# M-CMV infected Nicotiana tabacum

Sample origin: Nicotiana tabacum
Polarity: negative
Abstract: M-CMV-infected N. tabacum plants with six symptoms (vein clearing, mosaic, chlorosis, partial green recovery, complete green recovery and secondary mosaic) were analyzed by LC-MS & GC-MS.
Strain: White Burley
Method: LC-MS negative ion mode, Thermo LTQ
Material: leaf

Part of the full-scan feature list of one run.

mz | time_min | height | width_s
953.9 | 6.09 | 1.8e3 | 6
386.9 | 6.09 | 1.6e3 | 10
585.7 | 6.09 | 9.1e2 | 6
301.2 | 6.09 | 8.0e2 | 5
956.2 | 6.10 | 3.3e3 | 8
640.0 | 6.10 | 2.6e3 | 4
706.3 | 6.10 | 1.7e3 | 9
429.3 | 6.10 | 1.7e3 | 11
967.5 | 6.10 | 1.7e3 | 4
803.8 | 6.10 | 1.5e3 | 8
913.5 | 6.10 | 1.4e3 | 7
824.3 | 6.10 | 1.2e3 | 3
382.9 | 6.10 | 1.1e3 | 4
529.5 | 6.10 | 8.3e2 | 6
961.2 | 6.10 | 6.8e2 | 4
350.7 | 6.11 | 5.7e3 | 2
684.2 | 6.11 | 3.0e3 | 4
411.6 | 6.11 | 2.7e3 | 6
783.7 | 6.11 | 2.6e3 | 3
160.3 | 6.11 | 2.4e3 | 4
349.6 | 6.11 | 2.3e3 | 2
299.4 | 6.11 | 1.9e3 | 4
804.9 | 6.11 | 1.8e3 | 6
597.5 | 6.11 | 1.3e3 | 5
385.3 | 6.11 | 1.1e3 | 6
326.5 | 6.11 | 1.1e3 | 8
434.7 | 6.11 | 1.0e3 | 7
772.4 | 6.11 | 9.0e2 | 4
629.1 | 6.11 | 8.5e2 | 6
243.1 | 6.12 | 3.0e3 | 25
416.5 | 6.12 | 2.1e3 | 3
239.2 | 6.12 | 2.1e3 | 8
201.2 | 6.12 | 1.9e3 | 10
270.4 | 6.12 | 1.9e3 | 9
903.0 | 6.12 | 1.3e3 | 6
935.5 | 6.12 | 1.2e3 | 3
291.4 | 6.12 | 9.2e2 | 9
837.7 | 6.12 | 3.3e3 | 4
395.6 | 6.12 | 2.9e3 | 7
610.9 | 6.12 | 2.0e3 | 8
474.6 | 6.12 | 1.9e3 | 9
221.2 | 6.12 | 1.3e3 | 22
815.3 | 6.12 | 1.2e3 | 4
657.9 | 6.12 | 1.1e3 | 3
367.4 | 6.13 | 3.6e3 | 2
682.1 | 6.13 | 3.2e3 | 10
680.1 | 6.13 | 2.6e3 | 9
928.8 | 6.13 | 2.6e3 | 8
751.6 | 6.13 | 2.4e3 | 4
704.7 | 6.13 | 2.2e3 | 2
910.3 | 6.13 | 2.1e3 | 8
954.4 | 6.13 | 2.0e3 | 6
639.7 | 6.13 | 2.0e3 | 7
693.9 | 6.13 | 2.0e3 | 4
868.3 | 6.13 | 1.3e3 | 7
931.1 | 6.13 | 1.3e3 | 4
431.6 | 6.13 | 1.2e3 | 3
413.1 | 6.13 | 1.2e3 | 4
781.6 | 6.13 | 1.1e3 | 3
307.4 | 6.13 | 9.5e2 | 4
959.1 | 6.13 | 8.9e2 | 7
409.4 | 6.14 | 5.3e3 | 4
423.5 | 6.14 | 4.9e3 | 9
703.7 | 6.14 | 1.8e3 | 2
694.6 | 6.14 | 1.8e3 | 5
725.7 | 6.14 | 1.7e3 | 5
340.8 | 6.14 | 1.3e3 | 7
970.1 | 6.14 | 1.3e3 | 3
369.5 | 6.14 | 1.1e3 | 4
390.2 | 6.14 | 1.1e3 | 6
538.6 | 6.14 | 1.0e3 | 3
571.7 | 6.14 | 1.0e3 | 5
747.6 | 6.15 | 2.8e3 | 7
353.4 | 6.15 | 2.8e3 | 5
452.7 | 6.15 | 2.0e3 | 3
609.6 | 6.15 | 1.5e3 | 19
298.4 | 6.15 | 1.4e3 | 19
439.6 | 6.15 | 1.0e3 | 9
925.4 | 6.15 | 7.7e2 | 3
638.7 | 6.15 | 4.3e3 | 9
354.7 | 6.15 | 3.4e3 | 4
690.9 | 6.15 | 2.1e3 | 3
641.6 | 6.15 | 1.9e3 | 4
933.1 | 6.15 | 1.7e3 | 10
899.2 | 6.15 | 1.4e3 | 7
195.1 | 6.15 | 1.2e3 | 11
555.6 | 6.15 | 1.2e3 | 6
231.1 | 6.15 | 9.1e2 | 4
784.8 | 6.15 | 8.2e2 | 4
144.3 | 6.16 | 4.4e3 | 12
398.6 | 6.16 | 3.7e3 | 4
864.1 | 6.16 | 3.0e3 | 3
685.0 | 6.16 | 2.6e3 | 4
393.5 | 6.16 | 2.4e3 | 3
901.6 | 6.16 | 1.9e3 | 6
754.8 | 6.16 | 1.3e3 | 8
496.5 | 6.16 | 1.3e3 | 6
536.7 | 6.16 | 1.3e3 | 6
421.4 | 6.16 | 9.7e2 | 9
770.9 | 6.16 | 7.8e2 | 3
